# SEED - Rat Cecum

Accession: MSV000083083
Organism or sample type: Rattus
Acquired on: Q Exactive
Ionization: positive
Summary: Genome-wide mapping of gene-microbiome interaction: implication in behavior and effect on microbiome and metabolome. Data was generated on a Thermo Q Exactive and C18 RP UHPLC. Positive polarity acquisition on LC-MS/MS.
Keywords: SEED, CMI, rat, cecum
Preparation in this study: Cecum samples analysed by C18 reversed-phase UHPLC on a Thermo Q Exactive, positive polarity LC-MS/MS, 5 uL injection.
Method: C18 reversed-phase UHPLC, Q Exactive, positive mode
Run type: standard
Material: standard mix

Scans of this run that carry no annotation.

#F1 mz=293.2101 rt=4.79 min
mass/charge & Height \\
67.0548 & 52 \\
71.0495 & 77 \\
79.0545 & 46 \\
81.0701 & 88 \\
83.0859 & 44 \\
85.0650 & 65 \\
93.0700 & 65 \\
95.0493 & 283 \\
95.0856 & 96 \\
99.0438 & 102 \\
107.0497 & 91 \\
107.0858 & 53 \\
109.0646 & 89 \\
113.0599 & 52 \\
119.0853 & 42 \\
121.1011 & 56 \\
123.0806 & 107 \\
133.1019 & 67 \\
135.1167 & 65 \\
137.0964 & 55 \\
139.1789 & 42 \\
142.9328 & 47 \\
149.0968 & 42 \\
151.1125 & 88 \\
174.1724 & 46 \\
275.2007 & 246 \\
293.2092 & 1000 \\

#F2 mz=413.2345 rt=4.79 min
mass/charge & Height \\
52.0642 & 41 \\
69.0450 & 81 \\
107.0467 & 63 \\
111.8848 & 61 \\
125.0208 & 268 \\
179.0685 & 73 \\
193.0842 & 90 \\
201.7638 & 48 \\
202.0989 & 55 \\
207.1002 & 69 \\
235.1296 & 72 \\
255.1403 & 68 \\
297.1483 & 60 \\
299.1281 & 59 \\
310.2733 & 110 \\
315.9558 & 59 \\
325.1810 & 192 \\
395.2219 & 208 \\
413.2337 & 1000 \\

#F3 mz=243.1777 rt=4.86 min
mass/charge & Height \\
67.0544 & 25 \\
77.0056 & 156 \\
81.0701 & 44 \\
95.0159 & 1000 \\
225.1673 & 38 \\
243.1778 & 202 \\

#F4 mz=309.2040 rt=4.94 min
mass/charge & Height \\
69.9214 & 32 \\
95.0160 & 163 \\
291.1945 & 78 \\
309.2035 & 1000 \\

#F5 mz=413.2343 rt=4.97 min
mass/charge & Height \\
69.0452 & 107 \\
103.0231 & 44 \\
125.0211 & 240 \\
153.0528 & 54 \\
179.0680 & 200 \\
193.0844 & 110 \\
207.0990 & 124 \\
221.1151 & 80 \\
222.9515 & 60 \\
235.1317 & 60 \\
269.1532 & 89 \\
283.1334 & 51 \\
307.8865 & 54 \\
311.1304 & 71 \\
327.1617 & 100 \\
331.0599 & 65 \\
364.7757 & 49 \\
395.2220 & 253 \\
413.2333 & 1000 \\

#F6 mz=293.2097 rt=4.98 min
mass/charge & Height \\
52.8975 & 24 \\
57.0705 & 34 \\
66.0015 & 26 \\
67.0547 & 40 \\
71.0493 & 30 \\
79.0542 & 35 \\
81.0704 & 115 \\
85.0291 & 32 \\
85.0650 & 47 \\
91.0542 & 29 \\
95.0492 & 243 \\
95.0854 & 118 \\
99.0441 & 153 \\
113.0598 & 33 \\
119.0856 & 30 \\
123.0806 & 30 \\
127.0757 & 37 \\
137.0960 & 43 \\
147.1176 & 31 \\
163.1119 & 40 \\
205.8591 & 31 \\
217.1578 & 30 \\
275.2011 & 129 \\
293.2086 & 1000 \\

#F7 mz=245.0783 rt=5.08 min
mass/charge & Height \\
81.0701 & 36 \\
95.0160 & 30 \\
245.0784 & 1000 \\

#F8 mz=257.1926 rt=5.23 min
mass/charge & Height \\
77.0055 & 169 \\
90.0963 & 19 \\
95.0160 & 1000 \\
140.0679 & 268 \\
183.1889 & 27 \\
191.8032 & 25 \\
197.7836 & 26 \\
229.8078 & 23 \\
257.1933 & 185 \\

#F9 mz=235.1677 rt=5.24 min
mass/charge & Height \\
57.0705 & 161 \\
84.9598 & 126 \\
94.9403 & 84 \\
95.0492 & 217 \\
99.1219 & 103 \\
109.1020 & 124 \\
179.1069 & 140 \\
213.0108 & 110 \\
235.1689 & 1000 \\

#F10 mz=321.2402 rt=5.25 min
mass/charge & Height \\
54.0409 & 11 \\
55.9808 & 9 \\
60.0338 & 10 \\
241.2988 & 12 \\
299.0615 & 74 \\
321.2398 & 1000 \\

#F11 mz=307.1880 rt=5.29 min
mass/charge & Height \\
68.9326 & 41 \\
75.0265 & 56 \\
77.0420 & 72 \\
79.0210 & 53 \\
88.0922 & 39 \\
93.0365 & 44 \\
119.0592 & 45 \\
171.0141 & 193 \\
276.9128 & 47 \\
285.0728 & 199 \\
307.1875 & 1000 \\

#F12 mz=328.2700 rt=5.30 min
mass/charge & Height \\
69.0703 & 46 \\
77.0056 & 229 \\
81.0702 & 64 \\
83.0856 & 36 \\
95.0160 & 1000 \\
95.0854 & 48 \\
96.0153 & 73 \\
97.0128 & 55 \\
97.1009 & 37 \\
209.1332 & 31 \\
277.3090 & 31 \\
328.2733 & 184 \\

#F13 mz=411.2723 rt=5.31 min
mass/charge & Height \\
54.0019 & 34 \\
69.0451 & 245 \\
90.8942 & 49 \\
261.1010 & 47 \\
320.7334 & 49 \\
411.2725 & 1000 \\

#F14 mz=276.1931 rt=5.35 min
mass/charge & Height \\
57.0705 & 20 \\
95.0490 & 23 \\
107.0862 & 17 \\
133.1683 & 21 \\
149.0239 & 19 \\
161.0973 & 32 \\
208.0394 & 18 \\
231.2462 & 17 \\
276.1933 & 1000 \\

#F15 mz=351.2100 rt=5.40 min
mass/charge & Height \\
64.9730 & 45 \\
69.0450 & 432 \\
90.9768 & 59 \\
93.0309 & 92 \\
125.0210 & 104 \\
136.0502 & 71 \\
149.0572 & 72 \\
179.0689 & 90 \\
235.0940 & 119 \\
249.1101 & 265 \\
263.1271 & 88 \\
263.1623 & 280 \\
277.1761 & 99 \\
291.1556 & 100 \\
333.2032 & 134 \\
333.2911 & 120 \\
351.2147 & 1000 \\

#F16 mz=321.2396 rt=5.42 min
mass/charge & Height \\
53.0652 & 12 \\
95.0160 & 14 \\
101.8682 & 12 \\
119.8337 & 14 \\
186.2404 & 15 \\
299.0597 & 103 \\
303.2300 & 19 \\
321.2397 & 1000 \\

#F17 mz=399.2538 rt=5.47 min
mass/charge & Height \\
64.9781 & 70 \\
92.9521 & 62 \\
93.9896 & 69 \\
114.0114 & 64 \\
114.9543 & 58 \\
116.9855 & 63 \\
123.0419 & 256 \\
125.0211 & 671 \\
137.0576 & 89 \\
151.0732 & 69 \\
255.1352 & 70 \\
283.1702 & 64 \\
297.1855 & 89 \\
297.2227 & 63 \\
311.2008 & 145 \\
315.7144 & 68 \\
317.0875 & 222 \\
371.0599 & 79 \\
381.2434 & 67 \\
399.2527 & 1000 \\

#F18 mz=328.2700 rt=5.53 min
mass/charge & Height \\
56.9311 & 18 \\
69.0703 & 27 \\
77.0054 & 193 \\
78.0047 & 18 \\
81.0697 & 23 \\
95.0160 & 1000 \\
96.0154 & 87 \\
96.9942 & 23 \\
97.0128 & 85 \\
98.8707 & 18 \\
109.1013 & 25 \\
113.0271 & 29 \\
166.9105 & 19 \\
188.8497 & 22 \\
216.2326 & 20 \\
247.2247 & 20 \\
313.3767 & 21 \\

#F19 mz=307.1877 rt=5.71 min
mass/charge & Height \\
60.0397 & 33 \\
75.0265 & 44 \\
77.0420 & 78 \\
93.0371 & 160 \\
95.0164 & 135 \\
155.0191 & 43 \\
161.9758 & 34 \\
171.0141 & 251 \\
236.9405 & 38 \\
239.1142 & 64 \\
277.9861 & 36 \\
285.0744 & 167 \\
307.1887 & 1000 \\

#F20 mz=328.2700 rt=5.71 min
mass/charge & Height \\
55.0549 & 14 \\
71.0857 & 27 \\
77.0056 & 232 \\
78.0053 & 16 \\
81.0701 & 57 \\
83.0857 & 24 \\
95.0159 & 1000 \\
95.0855 & 35 \\
96.0153 & 126 \\
97.0125 & 118 \\
97.1015 & 23 \\
103.9547 & 13 \\
103.9828 & 15 \\
109.0315 & 26 \\
109.1013 & 28 \\
113.0266 & 28 \\
117.0368 & 15 \\
142.9176 & 14 \\
310.2642 & 16 \\
328.2748 & 171 \\

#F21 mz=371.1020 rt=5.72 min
mass/charge & Height \\
73.0471 & 80 \\
76.9231 & 33 \\
91.0575 & 604 \\
95.0157 & 57 \\
268.1049 & 49 \\
268.2633 & 1000 \\
285.0097 & 220 \\
355.0708 & 82 \\

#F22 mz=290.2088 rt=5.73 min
mass/charge & Height \\
121.9580 & 60 \\
153.0027 & 121 \\
155.0190 & 113 \\
171.0144 & 1000 \\
172.0138 & 125 \\
220.9142 & 77 \\
239.1118 & 108 \\
242.2477 & 342 \\
267.0582 & 261 \\
290.2094 & 923 \\

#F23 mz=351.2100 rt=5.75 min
mass/charge & Height \\
69.0451 & 1000 \\
90.9767 & 113 \\
93.0309 & 173 \\
149.0580 & 142 \\
150.0653 & 93 \\
182.0946 & 88 \\
195.0633 & 188 \\
221.0781 & 143 \\
221.1526 & 95 \\
235.0945 & 550 \\
263.1616 & 120 \\
319.1504 & 114 \\
333.2039 & 152 \\

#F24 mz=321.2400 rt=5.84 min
mass/charge & Height \\
281.0516 & 18 \\
283.0303 & 21 \\
299.0613 & 140 \\
303.2299 & 17 \\
321.2399 & 1000 \\

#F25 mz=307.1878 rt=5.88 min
mass/charge & Height \\
58.0387 & 21 \\
59.0318 & 48 \\
61.0109 & 42 \\
69.0451 & 24 \\
75.0263 & 34 \\
77.0420 & 107 \\
79.0210 & 26 \\
92.9613 & 25 \\
93.0369 & 97 \\
95.0157 & 35 \\
109.9727 & 22 \\
124.9551 & 22 \\
155.0190 & 39 \\
171.0141 & 223 \\
239.1135 & 55 \\
267.0624 & 31 \\
285.0728 & 167 \\
307.1877 & 1000 \\

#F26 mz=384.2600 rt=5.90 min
mass/charge & Height \\
265.3185 & 14 \\
280.9364 & 14 \\
365.2514 & 96 \\
366.2506 & 68 \\
384.2617 & 1000 \\

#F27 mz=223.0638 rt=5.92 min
mass/charge & Height \\
60.0039 & 44 \\
69.0698 & 53 \\
73.0471 & 65 \\
81.0701 & 50 \\
95.0854 & 50 \\
171.0134 & 102 \\
199.9966 & 68 \\
209.0115 & 73 \\
223.0638 & 1000 \\

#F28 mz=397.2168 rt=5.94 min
mass/charge & Height \\
69.0454 & 195 \\
78.0202 & 29 \\
95.0162 & 38 \\
145.0433 & 168 \\
161.8667 & 34 \\
187.1106 & 37 \\
213.0557 & 33 \\
232.0376 & 35 \\
243.1178 & 31 \\
269.1541 & 32 \\
292.1477 & 42 \\
321.3283 & 34 \\
379.2340 & 235 \\
379.3134 & 1000 \\
379.3571 & 41 \\
380.3185 & 124 \\

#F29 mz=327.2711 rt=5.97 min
mass/charge & Height \\
57.0703 & 10 \\
67.0546 & 25 \\
69.0702 & 25 \\
71.0858 & 16 \\
77.0056 & 166 \\
81.0701 & 37 \\
83.0857 & 32 \\
95.0160 & 1000 \\
95.0855 & 33 \\
96.0150 & 33 \\
97.1012 & 35 \\
109.0316 & 19 \\
109.1015 & 24 \\
111.1169 & 17 \\
113.0267 & 46 \\
117.0366 & 26 \\
309.2611 & 25 \\
327.2722 & 250 \\

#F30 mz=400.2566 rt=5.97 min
mass/charge & Height \\
80.9479 & 46 \\
95.0156 & 57 \\
98.9116 & 52 \\
114.0111 & 94 \\
123.0418 & 258 \\
125.0209 & 1000 \\
126.0243 & 67 \\
127.0186 & 73 \\
137.0574 & 87 \\
143.0137 & 313 \\
151.0731 & 88 \\
165.0899 & 51 \\
168.8755 & 49 \\
199.0733 & 54 \\
255.1395 & 123 \\
277.9378 & 63 \\
283.1342 & 59 \\
283.1692 & 120 \\
284.1711 & 81 \\
286.1526 & 59 \\
297.1863 & 200 \\
298.1893 & 78 \\
311.2015 & 376 \\
312.2034 & 285 \\
313.1755 & 57 \\
381.2441 & 116 \\
382.2440 & 77 \\
400.2574 & 414 \\

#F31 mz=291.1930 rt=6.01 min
mass/charge & Height \\
61.0205 & 32 \\
145.0851 & 39 \\
171.0140 & 70 \\
172.0146 & 47 \\
242.2482 & 57 \\
259.2784 & 43 \\
291.1929 & 1000 \\

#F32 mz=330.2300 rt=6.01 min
mass/charge & Height \\
64.9780 & 63 \\
72.0513 & 36 \\
80.9439 & 37 \\
90.9771 & 41 \\
95.0162 & 219 \\
96.9954 & 56 \\
97.0133 & 185 \\
143.8362 & 51 \\
153.0031 & 100 \\
155.0191 & 100 \\
171.0141 & 1000 \\
221.1036 & 79 \\
223.1193 & 74 \\
239.1129 & 326 \\
307.2112 & 180 \\

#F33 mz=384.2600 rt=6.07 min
mass/charge & Height \\
173.1348 & 20 \\
325.9188 & 19 \\
365.2478 & 137 \\
366.2522 & 105 \\
384.2613 & 1000 \\

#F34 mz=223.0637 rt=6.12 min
mass/charge & Height \\
69.0702 & 464 \\
81.0699 & 644 \\
83.0494 & 493 \\
83.0856 & 759 \\
93.0698 & 784 \\
106.0882 & 486 \\
109.1014 & 514 \\
112.9105 & 413 \\
121.1016 & 721 \\
188.0080 & 499 \\
223.0640 & 1000 \\

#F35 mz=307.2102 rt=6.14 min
mass/charge & Height \\
59.0316 & 138 \\
62.0380 & 56 \\
75.0264 & 136 \\
77.0055 & 86 \\
77.0419 & 424 \\
79.0212 & 78 \\
79.9988 & 87 \\
81.0700 & 103 \\
92.0234 & 60 \\
93.0195 & 69 \\
93.0367 & 443 \\
95.0162 & 103 \\
153.0029 & 107 \\
171.0141 & 812 \\
239.1136 & 391 \\
267.0620 & 90 \\
285.0721 & 1000 \\

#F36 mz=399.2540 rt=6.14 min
mass/charge & Height \\
114.0110 & 80 \\
123.0421 & 124 \\
125.0210 & 1000 \\
137.0579 & 99 \\
141.0342 & 45 \\
143.0139 & 259 \\
151.0727 & 46 \\
199.0769 & 49 \\
213.0923 & 46 \\
227.1087 & 95 \\
241.1246 & 90 \\
255.1031 & 95 \\
255.1393 & 132 \\
269.1188 & 51 \\
269.1556 & 108 \\
271.1340 & 44 \\
283.1356 & 45 \\
283.1704 & 146 \\
297.1506 & 105 \\
297.1866 & 190 \\
311.1669 & 55 \\
311.2004 & 375 \\
339.1982 & 44 \\
380.3165 & 104 \\
381.2419 & 216 \\
381.3178 & 70 \\
381.3848 & 46 \\
399.2532 & 511 \\

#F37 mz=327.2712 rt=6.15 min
mass/charge & Height \\
57.0704 & 13 \\
67.0546 & 14 \\
69.0702 & 26 \\
71.0858 & 14 \\
77.0056 & 180 \\
81.0701 & 43 \\
83.0857 & 32 \\
95.0159 & 1000 \\
95.0855 & 31 \\
96.0151 & 33 \\
97.1011 & 30 \\
109.0316 & 23 \\
109.1013 & 21 \\
111.1170 & 14 \\
113.0265 & 35 \\
117.0367 & 22 \\
118.0320 & 14 \\
123.1169 & 14 \\
309.2609 & 21 \\
327.2714 & 263 \\

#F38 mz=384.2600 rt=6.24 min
mass/charge & Height \\
68.0575 & 29 \\
185.8674 & 31 \\
315.0190 & 28 \\
365.2491 & 205 \\
366.2512 & 140 \\
367.2632 & 152 \\
384.2617 & 1000 \\

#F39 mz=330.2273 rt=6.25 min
mass/charge & Height \\
64.9779 & 51 \\
77.0057 & 23 \\
95.0160 & 250 \\
96.9956 & 27 \\
97.0130 & 171 \\
153.0038 & 100 \\
155.0194 & 140 \\
170.9912 & 28 \\
171.0140 & 1000 \\
172.0152 & 33 \\
223.1191 & 96 \\
239.1129 & 303 \\
240.1139 & 29 \\
280.7897 & 24 \\
289.1504 & 32 \\
307.2110 & 114 \\

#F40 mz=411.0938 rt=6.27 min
mass/charge & Height \\
50.9422 & 54 \\
69.0451 & 361 \\
87.0390 & 59 \\
145.0428 & 266 \\
181.2006 & 64 \\
283.8673 & 64 \\
355.1820 & 76 \\
411.0946 & 1000 \\

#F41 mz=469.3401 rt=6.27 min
mass/charge & Height \\
98.9765 & 52 \\
112.8411 & 56 \\
165.9724 & 58 \\
262.9077 & 57 \\
321.7441 & 58 \\
423.3350 & 1000 \\
424.3383 & 138 \\
469.3398 & 800 \\

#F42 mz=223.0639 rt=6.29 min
mass/charge & Height \\
69.0703 & 148 \\
83.0498 & 114 \\
83.0861 & 138 \\
93.0700 & 152 \\
95.0857 & 149 \\
109.1013 & 205 \\
121.1016 & 197 \\
123.0809 & 137 \\
157.0630 & 111 \\
171.0147 & 158 \\
199.9973 & 222 \\
223.0630 & 1000 \\

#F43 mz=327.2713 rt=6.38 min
mass/charge & Height \\
55.0548 & 10 \\
67.0547 & 14 \\
69.0702 & 26 \\
71.0858 & 16 \\
77.0055 & 180 \\
81.0700 & 29 \\
83.0857 & 24 \\
85.1013 & 10 \\
95.0159 & 1000 \\
95.0856 & 27 \\
96.0150 & 25 \\
97.1014 & 32 \\
109.0315 & 20 \\
109.1014 & 13 \\
111.1168 & 13 \\
113.0264 & 39 \\
117.0366 & 19 \\
118.0316 & 14 \\
123.1167 & 13 \\
233.0363 & 10 \\
249.2578 & 10 \\
309.2605 & 25 \\
327.2717 & 261 \\

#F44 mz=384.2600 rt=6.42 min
mass/charge & Height \\
83.8715 & 38 \\
95.0159 & 61 \\
151.0226 & 44 \\
192.1709 & 37 \\
365.2499 & 318 \\
366.2514 & 260 \\
384.2618 & 1000 \\

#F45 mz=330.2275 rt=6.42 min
mass/charge & Height \\
59.9492 & 19 \\
64.9778 & 27 \\
66.9926 & 17 \\
77.0057 & 27 \\
95.0159 & 172 \\
96.0155 & 33 \\
97.0129 & 224 \\
153.0033 & 147 \\
155.0192 & 238 \\
171.0140 & 1000 \\
172.0139 & 93 \\
198.8425 & 24 \\
221.1020 & 24 \\
239.1133 & 344 \\
240.1151 & 21 \\
307.2114 & 125 \\

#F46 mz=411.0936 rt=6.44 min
mass/charge & Height \\
52.9516 & 52 \\
85.0785 & 62 \\
145.0431 & 271 \\
285.0361 & 80 \\
411.0940 & 1000 \\

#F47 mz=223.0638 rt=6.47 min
mass/charge & Height \\
53.0167 & 61 \\
57.0704 & 75 \\
69.0704 & 109 \\
81.0701 & 162 \\
95.0858 & 152 \\
121.1020 & 86 \\
121.9512 & 70 \\
133.8884 & 85 \\
149.1333 & 94 \\
163.1492 & 79 \\
207.0310 & 102 \\
223.0639 & 1000 \\

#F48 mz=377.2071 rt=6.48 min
mass/charge & Height \\
52.9353 & 41 \\
63.9296 & 40 \\
84.0227 & 40 \\
103.0889 & 51 \\
146.9816 & 78 \\
277.1179 & 209 \\
321.1437 & 117 \\
377.2054 & 1000 \\

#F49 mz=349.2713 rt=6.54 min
mass/charge & Height \\
95.0858 & 75 \\
137.8288 & 51 \\
193.9801 & 64 \\
274.9909 & 63 \\
291.2292 & 598 \\
292.8519 & 68 \\
349.2727 & 1000 \\

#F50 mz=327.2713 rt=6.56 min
mass/charge & Height \\
55.0547 & 11 \\
57.0703 & 10 \\
67.0546 & 14 \\
69.0702 & 21 \\
71.0857 & 18 \\
77.0056 & 181 \\
79.0211 & 12 \\
81.0700 & 32 \\
83.0857 & 27 \\
95.0159 & 1000 \\
95.0856 & 26 \\
96.0150 & 31 \\
97.1012 & 27 \\
109.0316 & 23 \\
109.1013 & 13 \\
111.1168 & 13 \\
113.0264 & 41 \\
117.0367 & 22 \\
118.0321 & 15 \\
309.2607 & 21 \\
327.2722 & 247 \\

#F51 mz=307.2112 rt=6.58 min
mass/charge & Height \\
53.0457 & 39 \\
105.8792 & 47 \\
109.1014 & 85 \\
153.0035 & 111 \\
155.0189 & 106 \\
168.1304 & 53 \\
171.0139 & 1000 \\
223.1186 & 58 \\
239.1126 & 355 \\
307.2138 & 395 \\
